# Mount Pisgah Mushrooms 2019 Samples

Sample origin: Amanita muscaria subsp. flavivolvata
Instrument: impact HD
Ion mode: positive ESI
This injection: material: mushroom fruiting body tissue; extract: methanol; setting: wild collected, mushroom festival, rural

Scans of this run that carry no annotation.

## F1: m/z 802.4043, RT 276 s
|m/z|Abundance [%]|
|---:|---:|
|152.0457|8|
|170.0591|9|
|188.0717|12|
|250.0317|9|
|259.0787|13|
|335.2087|11|
|337.2639|100|
|338.2664|22|
|349.2654|23|
|350.1362|10|
|538.2899|20|
|556.3019|61|
|557.3055|18|
|568.3028|18|
|586.3120|48|
|587.3174|15|
|748.3697|35|
|749.3718|13|

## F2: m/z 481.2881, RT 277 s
|m/z|Abundance [%]|
|---:|---:|
|84.0142|1|
|105.0408|1|
|171.0167|1|
|184.0525|1|
|301.1341|1|
|306.2663|2|
|307.2713|1|
|349.2730|1|
|432.3172|5|
|433.3196|2|
|434.3165|1|
|461.3016|1|
|463.3015|1|
|465.1841|1|
|478.3221|3|
|479.2840|1|
|479.3266|3|
|481.2881|100|

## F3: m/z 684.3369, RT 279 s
|m/z|Abundance [%]|
|---:|---:|
|120.0167|9|
|150.0316|12|
|152.0471|6|
|166.0280|100|
|167.0311|10|
|168.0439|9|
|184.0421|7|
|196.0409|50|
|214.0536|78|
|215.0558|9|
|232.0652|25|
|337.2639|72|
|338.2677|18|
|349.2667|8|
|600.2938|20|
|601.2975|7|
|622.0270|7|
|630.3031|6|

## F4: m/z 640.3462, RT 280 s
|m/z|Abundance [%]|
|---:|---:|
|95.0559|3|
|109.0728|1|
|123.0904|2|
|188.0717|6|
|206.0832|1|
|220.0187|13|
|221.0227|2|
|250.0313|2|
|259.0779|2|
|263.2220|2|
|268.0449|3|
|286.0557|3|
|304.0675|2|
|337.2635|100|
|338.2669|23|
|339.2716|3|
|349.2623|3|
|556.3020|2|

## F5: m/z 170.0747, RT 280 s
|m/z|Abundance [%]|
|---:|---:|
|65.0029|2|
|66.0115|3|
|92.0192|20|
|93.0268|100|
|94.0308|9|
|105.0143|3|
|128.0365|5|
|152.0394|15|
|153.0462|7|
|155.0490|1|
|168.0575|2|
|170.0751|34|

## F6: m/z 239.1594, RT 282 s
|m/z|Abundance [%]|
|---:|---:|
|97.0106|3|
|125.0079|5|
|138.0523|3|
|139.0623|4|
|151.0636|4|
|152.0356|9|
|153.0416|5|
|153.0793|16|
|154.0804|3|
|166.0522|3|
|167.0598|95|
|168.0637|8|
|181.0762|100|
|182.0812|8|
|191.1233|2|
|196.1004|10|
|210.1167|4|
|239.1588|65|

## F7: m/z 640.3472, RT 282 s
|m/z|Abundance [%]|
|---:|---:|
|122.0344|5|
|134.0344|3|
|140.0457|5|
|152.0474|13|
|188.0715|27|
|206.0833|7|
|220.0195|9|
|293.0834|4|
|294.0613|6|
|337.2637|100|
|338.2667|25|
|349.2640|5|
|538.2886|11|
|539.2917|4|
|556.3014|31|
|557.3036|9|
|586.3112|5|
|604.3242|8|

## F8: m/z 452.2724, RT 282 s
|m/z|Abundance [%]|
|---:|---:|
|81.0376|12|
|84.0131|8|
|97.9932|7|
|128.0091|7|
|140.0439|11|
|149.1079|7|
|154.9866|9|
|184.0461|8|
|280.2516|14|
|281.2551|7|
|311.2463|100|
|312.2504|12|
|324.2787|13|
|336.2794|56|
|337.2838|16|
|431.2712|15|
|449.2828|51|
|450.2864|23|

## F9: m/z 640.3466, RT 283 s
|m/z|Abundance [%]|
|---:|---:|
|122.0335|12|
|134.0347|4|
|140.0458|9|
|152.0472|18|
|170.0597|6|
|188.0718|40|
|189.0751|4|
|206.0839|8|
|220.0198|10|
|294.0614|8|
|337.2637|100|
|338.2674|25|
|538.2906|17|
|539.2953|6|
|556.3019|40|
|557.3053|13|
|586.3135|6|
|604.3237|8|

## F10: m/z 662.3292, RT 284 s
|m/z|Abundance [%]|
|---:|---:|
|228.0683|20|
|246.0798|8|
|290.0284|15|
|308.0400|11|
|326.0532|10|
|337.2637|24|
|338.2948|19|
|349.2657|7|
|439.2157|16|
|457.2271|100|
|458.2304|19|
|473.1964|15|
|500.2730|10|
|542.2845|7|
|618.4473|7|
|626.3066|27|
|627.3117|7|
|662.3285|45|

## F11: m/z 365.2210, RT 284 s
|m/z|Abundance [%]|
|---:|---:|
|81.0383|12|
|84.0115|10|
|93.0408|11|
|95.0556|11|
|105.0405|6|
|107.0565|7|
|110.0430|6|
|119.0601|6|
|127.0050|8|
|128.0070|10|
|133.0749|5|
|134.0326|5|
|147.0943|8|
|161.0730|6|
|163.1278|7|
|185.0742|7|
|276.2547|21|
|365.2205|100|

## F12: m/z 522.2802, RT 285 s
|m/z|Abundance [%]|
|---:|---:|
|81.0380|4|
|88.0084|10|
|95.0557|6|
|98.9547|11|
|106.0213|5|
|109.0728|5|
|121.0742|3|
|123.0904|3|
|154.9874|15|
|172.9996|15|
|245.2108|5|
|263.2225|11|
|264.2256|3|
|337.2637|100|
|338.2671|24|
|339.2701|3|
|350.2595|13|
|351.2624|3|

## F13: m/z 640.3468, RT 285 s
|m/z|Abundance [%]|
|---:|---:|
|122.0332|9|
|140.0461|10|
|152.0474|8|
|170.0596|6|
|188.0717|29|
|189.0751|3|
|206.0844|6|
|220.0195|9|
|276.0504|3|
|294.0611|8|
|337.2637|100|
|338.2673|23|
|538.2910|18|
|539.2950|6|
|556.3017|38|
|557.3060|12|
|586.3136|5|
|604.3239|3|

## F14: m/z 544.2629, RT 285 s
|m/z|Abundance [%]|
|---:|---:|
|120.9396|9|
|194.9831|16|
|207.9799|24|
|337.2645|54|
|338.2674|12|
|377.2597|9|
|439.2152|23|
|440.2160|8|
|443.3213|19|
|444.3231|5|
|455.1848|7|
|457.2274|100|
|458.2315|23|
|459.2328|5|
|473.1944|27|
|474.1988|6|
|502.3955|16|
|544.2635|25|

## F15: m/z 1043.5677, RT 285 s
|m/z|Abundance [%]|
|---:|---:|
|88.0084|4|
|106.0216|10|
|154.9873|10|
|172.9998|4|
|260.0384|6|
|263.2231|14|
|264.2232|4|
|337.2644|100|
|338.2672|24|
|350.2609|9|
|417.2337|9|
|478.2881|4|
|479.2130|4|
|504.2684|18|
|505.2720|5|
|522.2800|42|
|523.2833|14|
|566.2432|5|

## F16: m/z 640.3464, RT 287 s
|m/z|Abundance [%]|
|---:|---:|
|140.0458|8|
|152.0435|7|
|170.0600|7|
|184.0538|12|
|186.0566|6|
|188.0720|29|
|206.0826|10|
|220.0204|6|
|293.2716|7|
|294.0617|7|
|337.2645|100|
|338.2678|28|
|349.2663|10|
|537.2971|11|
|538.2943|15|
|556.3029|25|
|557.3004|8|
|596.3726|8|

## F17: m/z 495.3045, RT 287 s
|m/z|Abundance [%]|
|---:|---:|
|81.0369|7|
|97.9938|9|
|104.0777|19|
|115.0231|22|
|121.0744|6|
|140.0435|8|
|147.0935|6|
|151.0252|7|
|184.0537|45|
|237.0323|6|
|277.2402|15|
|278.2410|9|
|313.2637|28|
|337.1909|11|
|337.2634|12|
|349.2624|16|
|493.3258|10|
|495.3043|100|

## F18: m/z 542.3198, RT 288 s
|m/z|Abundance [%]|
|---:|---:|
|81.0372|2|
|86.0652|7|
|95.0553|3|
|104.0785|5|
|109.0731|3|
|123.0901|3|
|146.9579|100|
|164.9694|3|
|184.0536|4|
|240.0831|4|
|337.2639|66|
|338.2669|16|
|359.2463|7|
|360.2504|2|
|483.2439|59|
|484.2476|16|
|485.2498|2|
|542.3197|23|

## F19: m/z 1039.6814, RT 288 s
|m/z|Abundance [%]|
|---:|---:|
|184.0531|100|
|185.0565|6|
|186.0575|1|
|483.2466|1|
|502.3259|2|
|520.3372|49|
|521.3398|14|
|522.3433|2|
|542.3210|3|
|543.3246|1|
|1039.6797|8|

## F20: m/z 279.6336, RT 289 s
|m/z|Abundance [%]|
|---:|---:|
|86.0656|22|
|95.0549|7|
|104.0785|15|
|112.9635|20|
|124.9739|52|
|142.0617|33|
|154.9197|7|
|162.9250|15|
|166.0400|14|
|170.0953|8|
|180.9368|14|
|181.0061|22|
|184.0529|100|
|192.9387|10|
|198.9484|12|
|210.9506|8|
|240.0838|52|
|241.0892|7|

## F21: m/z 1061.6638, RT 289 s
|m/z|Abundance [%]|
|---:|---:|
|104.0779|6|
|146.9579|12|
|184.0531|63|
|337.2635|22|
|338.2643|6|
|460.2793|8|
|478.2863|21|
|479.2906|11|
|483.2446|34|
|484.2467|14|
|500.2751|7|
|520.3357|33|
|521.3430|15|
|522.2448|6|
|542.3201|100|
|543.3256|27|
|638.6113|15|
|639.6133|9|

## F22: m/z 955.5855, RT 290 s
|m/z|Abundance [%]|
|---:|---:|
|154.9873|2|
|198.0322|1|
|216.0454|4|
|245.2105|1|
|263.2226|4|
|306.2677|5|
|307.2718|1|
|337.2638|78|
|338.2679|17|
|339.2714|2|
|417.2339|4|
|460.2778|25|
|461.2803|6|
|462.2849|1|
|478.2887|100|
|479.2918|26|
|480.2945|4|

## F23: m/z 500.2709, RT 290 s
|m/z|Abundance [%]|
|---:|---:|
|120.9395|8|
|128.0448|7|
|176.9714|3|
|194.9837|14|
|337.1965|3|
|337.2639|28|
|338.2662|7|
|359.2456|3|
|377.2593|8|
|439.2169|16|
|440.2208|3|
|455.1825|6|
|457.2277|100|
|458.2308|25|
|459.2335|3|
|473.1929|22|
|474.1975|7|
|500.2692|10|

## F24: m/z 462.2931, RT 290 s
|m/z|Abundance [%]|
|---:|---:|
|81.0381|9|
|84.0126|9|
|95.0549|12|
|109.0734|9|
|126.0057|15|
|164.0219|10|
|165.0088|16|
|171.0206|11|
|182.0371|100|
|184.0534|10|
|185.0763|14|
|197.0380|12|
|337.2619|36|
|338.2677|8|
|377.2591|14|
|444.2817|10|
|459.2684|9|
|460.3183|9|

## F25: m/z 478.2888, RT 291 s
|m/z|Abundance [%]|
|---:|---:|
|81.0378|4|
|93.0391|3|
|95.0562|7|
|98.9539|4|
|107.0556|3|
|109.0739|4|
|121.0746|3|
|133.0751|3|
|135.0909|3|
|154.9881|4|
|172.9992|4|
|216.0457|3|
|263.2227|4|
|306.2672|20|
|307.2712|5|
|337.2633|100|
|338.2673|23|
|339.2690|4|

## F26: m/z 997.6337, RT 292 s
|m/z|Abundance [%]|
|---:|---:|
|104.0781|13|
|184.0532|18|
|483.2447|4|
|502.3266|4|
|503.3331|1|
|520.3367|100|
|521.3400|30|
|522.3425|5|
|523.3463|1|
|542.3209|10|
|543.3223|3|

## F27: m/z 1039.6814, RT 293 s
|m/z|Abundance [%]|
|---:|---:|
|104.0783|15|
|184.0533|24|
|185.0559|1|
|258.0952|1|
|483.2460|1|
|502.3257|6|
|503.3299|2|
|520.3372|100|
|521.3409|28|
|522.3433|5|
|534.3543|1|
|542.3188|4|
|543.3214|1|
|623.4404|1|
|1039.6814|10|

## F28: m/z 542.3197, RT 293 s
|m/z|Abundance [%]|
|---:|---:|
|86.0651|4|
|104.0781|36|
|105.0818|3|
|146.9579|20|
|176.9712|1|
|184.0533|3|
|337.1967|1|
|337.2637|15|
|338.2679|3|
|359.2457|2|
|439.2158|2|
|473.1938|2|
|483.2441|100|
|484.2479|24|
|485.2502|4|
|502.3271|1|
|542.3185|14|

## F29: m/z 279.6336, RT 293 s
|m/z|Abundance [%]|
|---:|---:|
|81.0378|12|
|86.0645|13|
|95.0547|22|
|104.0785|38|
|112.9637|32|
|124.9739|20|
|130.9760|16|
|139.0063|11|
|154.9176|10|
|162.9252|21|
|180.9355|15|
|181.0052|10|
|184.0535|100|
|192.9389|14|
|198.9498|12|
|210.9509|17|
|228.9621|14|
|240.0838|14|

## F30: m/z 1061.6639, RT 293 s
|m/z|Abundance [%]|
|---:|---:|
|104.0787|12|
|184.0537|6|
|313.2635|100|
|314.2655|13|
|315.2675|4|
|443.2864|8|
|454.2836|16|
|455.2906|4|
|459.2631|5|
|463.3123|8|
|483.2456|11|
|520.3366|31|
|521.3408|11|
|542.3180|33|
|543.3239|5|
|627.3390|11|
|638.6082|14|
|639.6127|8|

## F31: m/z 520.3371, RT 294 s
|m/z|Abundance [%]|
|---:|---:|
|86.0655|5|
|104.0782|22|
|105.0813|1|
|124.9733|7|
|166.0399|1|
|184.0529|100|
|185.0564|6|
|258.0954|2|
|337.2644|4|
|339.2791|2|
|502.3261|4|
|503.3284|1|
|520.3366|14|

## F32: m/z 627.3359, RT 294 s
|m/z|Abundance [%]|
|---:|---:|
|162.0321|4|
|180.0459|4|
|184.0509|1|
|192.0456|5|
|193.0456|2|
|203.0339|4|
|210.0590|3|
|228.0689|4|
|241.0669|2|
|259.0771|6|
|339.2794|2|
|349.2635|2|
|465.2784|13|
|466.2828|5|
|543.3447|2|
|609.3732|3|
|624.0379|4|
|627.3354|100|

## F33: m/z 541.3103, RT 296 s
|m/z|Abundance [%]|
|---:|---:|
|104.0781|18|
|114.0276|34|
|142.0253|41|
|160.0375|45|
|165.0441|80|
|183.0204|33|
|209.0370|24|
|210.0222|25|
|211.0539|70|
|237.0349|75|
|239.0497|26|
|251.0506|85|
|269.0628|100|
|297.0585|62|
|315.0715|22|
|459.2826|17|
|483.2455|49|
|485.2974|17|

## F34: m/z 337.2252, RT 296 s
|m/z|Abundance [%]|
|---:|---:|
|81.0372|4|
|83.0157|3|
|93.0385|4|
|94.0357|3|
|95.0560|6|
|97.9922|3|
|107.0598|3|
|119.0583|4|
|121.0737|8|
|135.0927|6|
|163.0887|4|
|185.0744|8|
|186.0821|4|
|211.0467|3|
|217.0593|4|
|335.1755|6|
|335.2028|5|
|337.2236|100|

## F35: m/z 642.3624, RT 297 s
|m/z|Abundance [%]|
|---:|---:|
|122.0332|9|
|134.0345|4|
|140.0460|9|
|152.0471|15|
|170.0600|5|
|188.0719|34|
|206.0837|8|
|220.0199|10|
|294.0616|6|
|339.2797|100|
|340.2833|22|
|341.2856|3|
|540.3057|15|
|541.3094|4|
|558.3173|33|
|559.3205|10|
|588.3260|5|
|606.3379|5|

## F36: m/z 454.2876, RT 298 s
|m/z|Abundance [%]|
|---:|---:|
|84.0129|10|
|95.0551|4|
|97.9940|5|
|141.0416|4|
|154.9869|5|
|171.0182|13|
|211.0536|3|
|239.0497|3|
|242.2299|4|
|265.2393|5|
|282.2657|15|
|283.2709|3|
|313.2622|100|
|314.2659|20|
|315.2673|4|
|368.2704|4|
|407.2823|7|
|435.2817|3|

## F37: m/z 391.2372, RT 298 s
|m/z|Abundance [%]|
|---:|---:|
|67.0217|12|
|95.0546|11|
|109.0729|8|
|121.0754|6|
|127.0064|11|
|136.9056|11|
|145.0780|6|
|147.0924|9|
|161.1102|8|
|172.0994|6|
|185.0783|14|
|187.0876|6|
|209.1144|7|
|230.0809|8|
|335.1804|16|
|337.2003|6|
|389.2566|100|
|391.2381|72|

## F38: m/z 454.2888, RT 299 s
|m/z|Abundance [%]|
|---:|---:|
|84.0128|25|
|97.9941|43|
|125.0082|12|
|141.0414|30|
|171.0185|100|
|211.0533|24|
|239.0494|18|
|265.2384|17|
|282.2667|18|
|313.2624|83|
|314.2665|18|
|337.2624|39|
|338.2642|11|
|347.2608|11|
|368.2703|24|
|407.2837|40|
|435.2791|16|
|454.2945|25|

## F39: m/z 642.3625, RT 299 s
|m/z|Abundance [%]|
|---:|---:|
|122.0335|10|
|140.0461|10|
|152.0465|6|
|170.0593|4|
|188.0714|29|
|206.0836|7|
|220.0198|9|
|276.0508|3|
|294.0610|9|
|339.2793|100|
|340.2834|26|
|341.2863|4|
|540.3049|15|
|541.3119|5|
|558.3176|37|
|559.3228|12|
|588.3256|5|
|642.3641|3|

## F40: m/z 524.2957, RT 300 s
|m/z|Abundance [%]|
|---:|---:|
|88.0082|7|
|95.0552|3|
|97.0715|3|
|98.9546|6|
|106.0216|4|
|130.0241|5|
|135.0909|4|
|147.0519|4|
|154.9874|16|
|172.9997|10|
|184.0523|9|
|247.2266|3|
|265.2383|8|
|339.2797|100|
|340.2832|24|
|349.2655|6|
|352.2758|11|
|353.2778|3|

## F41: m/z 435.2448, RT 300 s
|m/z|Abundance [%]|
|---:|---:|
|81.0382|12|
|93.0400|5|
|95.0557|18|
|98.9548|24|
|107.0566|5|
|109.0729|13|
|121.0743|5|
|123.0906|5|
|133.0753|7|
|147.0931|6|
|154.9872|16|
|161.1096|5|
|172.9998|8|
|245.2111|7|
|263.2228|12|
|290.2715|6|
|337.2632|100|
|338.2674|25|

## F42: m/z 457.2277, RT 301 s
|m/z|Abundance [%]|
|---:|---:|
|81.0381|13|
|84.0127|11|
|93.0405|7|
|95.0565|13|
|107.0556|8|
|109.0730|8|
|120.9389|27|
|121.0746|7|
|133.0759|8|
|194.9843|15|
|294.2679|6|
|296.2827|7|
|337.2629|100|
|338.2667|28|
|340.2743|9|
|349.2628|8|
|359.2460|10|
|457.2272|37|

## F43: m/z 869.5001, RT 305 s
|m/z|Abundance [%]|
|---:|---:|
|95.0556|3|
|98.9547|7|
|109.0725|4|
|149.1087|3|
|151.1246|2|
|154.9873|43|
|163.1265|3|
|165.1414|3|
|172.9995|12|
|245.2110|16|
|246.2148|4|
|263.2220|56|
|264.2249|11|
|337.2636|100|
|338.2671|23|
|339.2719|4|
|417.2337|12|
|418.2363|3|

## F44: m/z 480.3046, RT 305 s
|m/z|Abundance [%]|
|---:|---:|
|81.0382|2|
|83.0542|2|
|95.0557|3|
|97.0713|2|
|98.9548|2|
|109.0726|2|
|121.0749|4|
|135.0910|4|
|149.1094|2|
|154.9873|5|
|216.0455|2|
|265.2390|4|
|308.2837|18|
|309.2867|4|
|339.2797|100|
|340.2833|26|
|341.2850|4|
|461.1991|2|

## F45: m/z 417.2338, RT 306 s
|m/z|Abundance [%]|
|---:|---:|
|81.0375|26|
|93.0391|10|
|95.0549|23|
|98.9550|54|
|105.0415|11|
|107.0570|11|
|109.0740|18|
|119.0593|10|
|121.0723|12|
|123.0904|13|
|133.0746|11|
|135.0896|8|
|147.0932|13|
|149.1094|14|
|154.9879|100|
|163.1247|8|
|245.2105|13|
|263.2208|28|

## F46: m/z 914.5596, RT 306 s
|m/z|Abundance [%]|
|---:|---:|
|104.0783|29|
|184.0540|10|
|308.2816|7|
|339.2805|66|
|340.2822|12|
|457.2294|21|
|458.2296|7|
|462.2935|11|
|463.3023|6|
|479.2110|14|
|480.3044|32|
|481.3060|13|
|485.2591|35|
|486.2661|13|
|522.3527|22|
|544.3358|100|
|545.3372|38|
|546.3416|11|

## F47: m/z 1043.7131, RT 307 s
|m/z|Abundance [%]|
|---:|---:|
|104.0781|15|
|184.0532|22|
|185.0562|1|
|485.2583|1|
|504.3414|5|
|505.3464|2|
|522.3528|100|
|523.3569|27|
|524.3592|6|
|536.3687|1|
|544.3364|4|
|625.4537|1|
|1043.7108|13|

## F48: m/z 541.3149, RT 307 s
|m/z|Abundance [%]|
|---:|---:|
|86.0651|4|
|104.0781|36|
|146.9580|18|
|165.0436|11|
|183.0197|5|
|209.0382|3|
|210.0211|4|
|211.0531|9|
|237.0341|9|
|251.0508|21|
|252.0543|3|
|269.0620|18|
|297.0585|14|
|315.0708|6|
|339.2802|17|
|349.2635|3|
|485.2600|100|
|486.2630|18|

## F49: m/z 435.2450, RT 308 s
|m/z|Abundance [%]|
|---:|---:|
|81.0379|16|
|95.0555|29|
|98.9549|51|
|109.0727|25|
|121.0743|11|
|123.0904|13|
|133.0749|11|
|135.0922|10|
|147.0923|15|
|154.9871|78|
|161.1089|11|
|173.0008|14|
|245.2114|20|
|263.2224|38|
|337.2632|100|
|338.2665|28|
|432.2731|10|
|433.2858|12|

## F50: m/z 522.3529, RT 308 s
|m/z|Abundance [%]|
|---:|---:|
|86.0653|5|
|104.0783|25|
|105.0815|2|
|124.9735|7|
|166.0415|1|
|184.0529|100|
|185.0562|6|
|258.0955|2|
|339.2793|4|
|504.3410|4|
|522.3526|13|

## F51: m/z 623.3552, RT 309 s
|m/z|Abundance [%]|
|---:|---:|
|317.1987|7|
|331.9435|8|
|351.9513|8|
|353.9455|6|
|373.9572|6|
|393.9634|19|
|413.9702|11|
|415.9656|11|
|455.9815|15|
|475.9886|22|
|477.9843|35|
|540.0043|100|
|541.0056|12|
|558.0150|34|
|559.3336|6|
|577.3456|22|
|578.3513|9|
|623.3536|13|

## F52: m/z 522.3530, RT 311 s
|m/z|Abundance [%]|
|---:|---:|
|86.0654|3|
|104.0782|22|
|105.0817|1|
|124.9732|7|
|165.0444|1|
|184.0529|100|
|185.0568|7|
|186.0576|1|
|239.0527|1|
|258.0950|2|
|337.2636|2|
|339.2787|6|
|340.2838|1|
|406.2877|2|
|461.2960|2|
|504.3441|3|
|520.3390|5|
|522.3524|12|

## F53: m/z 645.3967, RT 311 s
|m/z|Abundance [%]|
|---:|---:|
|84.0132|30|
|96.9990|12|
|162.0325|100|
|164.0478|22|
|180.0447|52|
|192.0460|99|
|193.0487|24|
|195.0565|15|
|210.0576|88|
|228.0697|56|
|259.0782|20|
|317.1974|15|
|349.2258|91|
|350.2292|19|
|561.3514|52|
|562.3566|20|
|627.3856|52|
|628.3890|18|

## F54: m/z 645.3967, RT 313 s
|m/z|Abundance [%]|
|---:|---:|
|96.0140|7|
|127.0179|7|
|162.0331|34|
|180.0457|17|
|184.0512|8|
|192.0453|22|
|210.0611|20|
|227.0500|20|
|228.0700|13|
|246.2268|8|
|259.0768|14|
|317.1990|15|
|349.2266|100|
|350.2293|15|
|421.2268|16|
|561.3502|15|
|627.3856|11|
|643.3669|9|

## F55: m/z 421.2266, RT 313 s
|m/z|Abundance [%]|
|---:|---:|
|95.0549|1|
|120.9395|1|
|141.0644|5|
|146.9578|56|
|147.9610|1|
|164.9704|2|
|203.0262|12|
|204.0278|1|
|221.0373|34|
|222.0416|2|
|321.1326|70|
|322.1368|11|
|323.1385|3|
|401.2617|3|
|402.2632|1|
|402.2900|1|
|419.2749|1|
|421.2262|100|

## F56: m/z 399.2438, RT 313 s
|m/z|Abundance [%]|
|---:|---:|
|83.0542|17|
|93.0423|5|
|98.9546|48|
|101.0673|23|
|111.0165|4|
|124.9730|17|
|142.9870|50|
|154.0266|5|
|166.0280|5|
|199.0533|100|
|200.0580|8|
|243.0824|9|
|270.2656|17|
|271.2671|4|
|299.1486|22|
|319.1844|5|
|337.1955|6|
|355.3270|4|

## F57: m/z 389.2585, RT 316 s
|m/z|Abundance [%]|
|---:|---:|
|95.0228|3|
|95.0553|4|
|105.0423|5|
|107.0577|4|
|109.0732|3|
|121.0753|3|
|130.9758|2|
|136.9060|3|
|145.0770|6|
|175.0926|2|
|195.0971|3|
|247.1336|3|
|249.1312|6|
|369.2291|11|
|371.2458|9|
|372.2461|3|
|387.2420|100|
|389.2577|70|

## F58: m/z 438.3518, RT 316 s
|m/z|Abundance [%]|
|---:|---:|
|87.0138|1|
|95.0556|1|
|97.9948|1|
|98.9544|2|
|109.0725|2|
|121.0731|1|
|154.9872|2|
|171.0176|3|
|292.2879|27|
|293.2903|6|
|294.2941|1|
|339.2797|3|
|340.2812|1|
|352.3129|14|
|353.3155|3|
|378.3310|2|
|436.3345|3|
|438.3520|100|

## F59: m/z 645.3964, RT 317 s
|m/z|Abundance [%]|
|---:|---:|
|84.0131|19|
|126.0285|17|
|162.0323|91|
|164.0485|31|
|180.0436|71|
|192.0449|86|
|193.0490|18|
|210.0572|100|
|228.0699|71|
|308.0392|31|
|345.2270|18|
|349.2243|21|
|351.2411|20|
|554.2800|34|
|561.3493|39|
|584.3692|16|
|627.3843|59|
|628.3892|22|

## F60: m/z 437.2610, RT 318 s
|m/z|Abundance [%]|
|---:|---:|
|81.0381|11|
|83.0539|6|
|95.0560|11|
|97.9939|10|
|98.9548|20|
|109.0734|11|
|121.0747|12|
|135.0920|9|
|149.1099|6|
|154.9868|31|
|171.0182|27|
|173.0004|9|
|247.2257|6|
|265.2386|6|
|337.2635|12|
|339.2791|100|
|340.2828|25|
|422.2824|6|

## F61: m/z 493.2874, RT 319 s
|m/z|Abundance [%]|
|---:|---:|
|97.9937|11|
|141.0417|7|
|171.0184|42|
|185.0358|7|
|193.0413|34|
|197.0374|9|
|221.0382|13|
|239.0501|100|
|240.0544|16|
|263.2234|8|
|290.2365|14|
|336.2429|16|
|339.2789|9|
|387.2575|8|
|405.2696|9|
|433.2639|42|
|434.2661|12|
|491.2989|14|

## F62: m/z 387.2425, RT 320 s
|m/z|Abundance [%]|
|---:|---:|
|81.0388|3|
|95.0553|3|
|149.0201|3|
|167.0358|3|
|185.0792|3|
|207.0142|4|
|223.0463|3|
|225.0266|16|
|226.0291|5|
|278.2316|2|
|281.0402|3|
|299.0490|8|
|324.2377|3|
|369.2323|14|
|370.2313|4|
|385.2268|39|
|385.2796|4|
|387.2415|100|

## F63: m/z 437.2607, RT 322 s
|m/z|Abundance [%]|
|---:|---:|
|81.0379|6|
|83.0542|8|
|95.0558|14|
|97.0716|9|
|97.9942|8|
|98.9545|43|
|107.0575|6|
|109.0729|9|
|121.0741|15|
|135.0917|15|
|149.1088|8|
|154.9874|88|
|171.0192|25|
|173.0000|11|
|247.2266|11|
|265.2374|16|
|339.2792|100|
|340.2823|26|

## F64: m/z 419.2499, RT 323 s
|m/z|Abundance [%]|
|---:|---:|
|81.0381|6|
|83.0536|8|
|93.0395|8|
|95.0557|11|
|97.0348|3|
|97.0720|5|
|98.9552|39|
|105.0410|4|
|107.0579|4|
|109.0741|9|
|121.0747|13|
|135.0910|11|
|149.1081|4|
|154.9873|100|
|265.2383|12|
|385.2303|6|
|417.2563|6|
|417.2860|4|

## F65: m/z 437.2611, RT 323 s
|m/z|Abundance [%]|
|---:|---:|
|81.0386|7|
|83.0539|10|
|93.0387|5|
|95.0557|13|
|97.0716|8|
|98.9546|51|
|109.0729|12|
|121.0752|16|
|135.0923|14|
|149.1092|11|
|154.9874|88|
|171.0196|8|
|172.9997|10|
|247.2269|11|
|265.2378|17|
|337.2645|10|
|339.2792|100|
|340.2824|25|

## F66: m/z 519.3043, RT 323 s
|m/z|Abundance [%]|
|---:|---:|
|97.9938|12|
|142.0251|4|
|168.0432|5|
|171.0184|37|
|184.0533|17|
|193.0416|21|
|197.0370|6|
|221.0379|4|
|239.0501|100|
|240.0533|12|
|316.2523|17|
|317.2568|5|
|362.2598|16|
|363.2609|6|
|413.2733|9|
|431.2843|5|
|459.2802|90|
|460.2836|29|

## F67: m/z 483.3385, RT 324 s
|m/z|Abundance [%]|
|---:|---:|
|84.0124|10|
|97.9943|26|
|125.0074|10|
|141.0417|29|
|171.0184|100|
|172.0225|8|
|211.0543|23|
|239.0499|14|
|293.2715|18|
|341.2961|10|
|367.2895|16|
|375.2925|11|
|396.3052|24|
|435.3161|37|
|436.3208|13|
|463.2166|9|
|463.3136|17|
|481.3233|99|

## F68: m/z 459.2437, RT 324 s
|m/z|Abundance [%]|
|---:|---:|
|97.9941|20|
|109.0737|4|
|125.0080|11|
|135.0926|4|
|153.0079|4|
|156.0430|3|
|171.0187|100|
|172.0227|4|
|194.9825|6|
|339.2784|14|
|340.2844|4|
|347.2587|7|
|373.2761|5|
|401.2595|4|
|403.2510|4|
|415.2889|4|
|457.2263|3|
|459.2433|21|

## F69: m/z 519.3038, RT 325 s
|m/z|Abundance [%]|
|---:|---:|
|97.9944|11|
|171.0185|36|
|184.0529|9|
|193.0413|24|
|197.0363|5|
|221.0386|4|
|231.1943|4|
|239.0502|100|
|240.0530|12|
|316.2522|11|
|317.2562|4|
|362.2604|10|
|363.2607|4|
|413.2762|7|
|431.2844|19|
|432.2875|4|
|459.2798|47|
|460.2839|16|

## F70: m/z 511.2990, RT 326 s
|m/z|Abundance [%]|
|---:|---:|
|97.9941|27|
|100.0099|4|
|128.0078|4|
|129.0161|21|
|142.0254|10|
|154.0274|4|
|181.0405|13|
|225.0336|100|
|226.0369|11|
|227.0491|30|
|228.0520|3|
|239.0504|4|
|251.0510|29|
|252.0543|3|
|345.2440|3|
|433.2630|13|
|434.2660|4|
|451.2752|3|

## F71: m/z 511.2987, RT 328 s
|m/z|Abundance [%]|
|---:|---:|
|97.9940|21|
|116.0059|5|
|128.0080|7|
|129.0162|19|
|142.0257|10|
|154.0260|5|
|181.0399|6|
|225.0333|100|
|226.0363|11|
|227.0481|25|
|239.0501|7|
|251.0516|20|
|330.2695|12|
|349.2634|5|
|367.3136|5|
|433.2644|16|
|434.2648|7|
|451.2762|5|

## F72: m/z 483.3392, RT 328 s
|m/z|Abundance [%]|
|---:|---:|
|84.0124|42|
|97.9946|19|
|107.0569|20|
|109.0737|26|
|113.9912|49|
|128.0070|17|
|141.0414|23|
|142.0240|17|
|171.0189|100|
|211.0520|23|
|293.2753|23|
|364.2762|32|
|435.3182|33|
|463.3066|18|
|480.3135|22|
|481.2876|65|
|481.3220|67|
|483.3376|17|

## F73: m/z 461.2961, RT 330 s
|m/z|Abundance [%]|
|---:|---:|
|95.0541|7|
|97.9944|31|
|125.0081|16|
|133.0763|6|
|153.0046|12|
|154.9872|11|
|171.0190|100|
|172.0207|8|
|172.0387|9|
|179.0864|11|
|291.2535|6|
|339.2820|8|
|365.2924|11|
|399.2441|8|
|401.2601|10|
|409.3044|6|
|459.2495|16|
|461.2937|14|

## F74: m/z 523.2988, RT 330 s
|m/z|Abundance [%]|
|---:|---:|
|86.0668|8|
|104.0787|16|
|165.0443|10|
|184.0530|100|
|185.0564|13|
|192.0111|9|
|193.0408|8|
|209.0381|8|
|211.0542|8|
|221.0389|9|
|331.2546|8|
|337.2629|12|
|367.2841|8|
|445.2674|9|
|467.3071|32|
|468.3177|9|
|507.3425|17|
|521.3423|9|
